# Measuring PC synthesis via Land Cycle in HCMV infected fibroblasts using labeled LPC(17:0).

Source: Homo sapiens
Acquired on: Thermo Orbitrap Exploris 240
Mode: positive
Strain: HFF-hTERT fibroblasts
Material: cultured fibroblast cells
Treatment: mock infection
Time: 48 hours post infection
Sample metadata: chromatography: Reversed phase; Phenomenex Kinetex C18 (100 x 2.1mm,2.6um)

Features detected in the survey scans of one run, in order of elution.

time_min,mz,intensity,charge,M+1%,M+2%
1.48,1312.058,1.5e5,-,-,-
1.48,666.525,1.5e5,-,-,-
1.48,1016.274,1.4e5,-,-,-
1.48,760.625,1.3e5,-,-,-
1.48,256.821,1.2e5,-,-,-
1.48,1301.112,1.2e5,-,-,-
1.48,954.322,1.2e5,-,-,-
1.48,1300.151,1.2e5,-,-,-
1.48,254.824,1.2e5,-,-,-
1.48,768.538,1.2e5,-,-,-
1.48,662.532,9.7e4,-,-,-
1.48,668.522,9.6e4,-,-,-
1.48,962.310,8.7e4,-,-,-
1.48,1302.076,8.3e4,-,-,-
1.48,844.395,8.2e4,-,-,-
1.48,1132.192,7.8e4,-,-,-
1.48,1281.291,7.1e4,-,-,-
1.48,1012.280,7.0e4,-,-,-
1.48,1292.238,7.0e4,-,-,-
1.48,836.407,6.5e4,-,-,-
1.48,1134.189,6.5e4,-,-,-
1.48,952.325,6.3e4,-,-,-
1.48,773.568,6.0e4,-,-,-
1.48,1280.330,5.6e4,-,-,-
1.48,1271.382,5.4e4,-,-,-
1.48,544.617,5.3e4,-,-,-
1.48,1299.191,5.2e4,-,-,-
1.49,780.445,4.9e5,1,17,-
1.49,772.532,2.8e5,-,-,-
1.49,786.437,2.4e5,-,-,-
1.49,778.449,2.3e5,-,-,-
1.49,606.570,2.2e5,-,-,-
1.49,770.535,2.1e5,-,-,-
1.49,774.529,2.1e5,-,-,-
1.49,769.574,1.7e5,-,-,-
1.49,490.652,1.7e5,-,-,-
1.49,546.614,1.6e5,-,-,-
1.49,781.482,1.6e5,-,-,-
1.49,1303.109,1.5e5,-,-,-
1.49,604.573,1.5e5,-,-,-
1.49,838.404,1.4e5,-,-,-
1.49,372.738,1.4e5,-,-,-
1.49,1291.200,1.2e5,-,-,-
1.49,1285.285,1.2e5,-,-,-
1.49,1296.156,1.1e5,-,-,-
1.49,764.619,1.1e5,-,-,-
1.49,1286.245,1.0e5,-,-,-
1.49,755.669,9.8e4,-,-,-
1.49,1283.289,9.4e4,-,-,-
1.49,1290.240,9.0e4,-,-,-
1.49,486.658,8.6e4,-,-,-
1.49,776.451,8.3e4,-,-,-
1.49,552.605,8.0e4,-,-,-
1.49,778.523,7.6e4,-,-,-
1.49,633.588,7.5e4,-,-,-
1.49,720.490,7.2e4,-,-,-
1.49,811.422,7.1e4,-,-,-
1.49,758.627,6.8e4,-,-,-
1.49,723.485,6.4e4,-,-,-
1.49,812.421,6.2e4,1,81,-
1.49,1287.283,5.9e4,-,-,-
1.49,753.672,5.3e4,-,-,-
1.49,747.755,5.2e4,-,-,-
1.50,1308.064,2.7e5,-,-,-
1.50,1310.062,2.4e5,-,-,-
1.50,1306.067,2.1e5,-,-,-
1.50,900.357,1.7e5,-,-,-
1.50,608.567,1.6e5,-,-,-
1.50,664.529,1.5e5,-,-,-
1.50,1305.107,1.4e5,-,-,-
1.50,776.525,1.3e5,-,-,-
1.50,1293.199,1.3e5,-,-,-
1.50,1014.277,1.2e5,-,-,-
1.50,1018.271,1.1e5,-,-,-
1.50,766.616,8.4e4,-,-,-
1.50,783.478,7.5e4,-,-,-
1.50,560.328,7.4e4,-,-,-
1.50,904.352,7.4e4,-,-,-
1.50,894.366,6.4e4,-,-,-
1.50,1294.232,6.3e4,-,-,-
1.50,964.307,5.8e4,-,-,-
1.50,754.707,5.6e4,-,-,-
1.50,728.479,5.2e4,-,-,-
1.50,800.507,5.2e4,-,-,-
1.51,1304.072,1.6e5,-,-,-
1.51,1298.153,1.6e5,-,-,-
1.51,550.608,1.4e5,-,-,-
1.51,724.484,1.3e5,-,-,-
1.51,1297.195,1.1e5,-,-,-
1.51,757.666,1.1e5,-,-,-
1.51,1366.024,9.3e4,-,-,-
1.51,759.663,8.5e4,-,-,-
1.51,807.465,8.4e4,-,-,-
1.51,809.461,7.9e4,-,-,-
1.51,520.333,7.5e4,-,-,-
1.51,1309.101,7.3e4,-,-,-
1.51,1289.205,7.2e4,-,-,-
1.51,604.354,6.4e4,-,-,-
1.51,1276.337,6.0e4,-,-,-
1.51,602.576,5.1e4,-,-,-
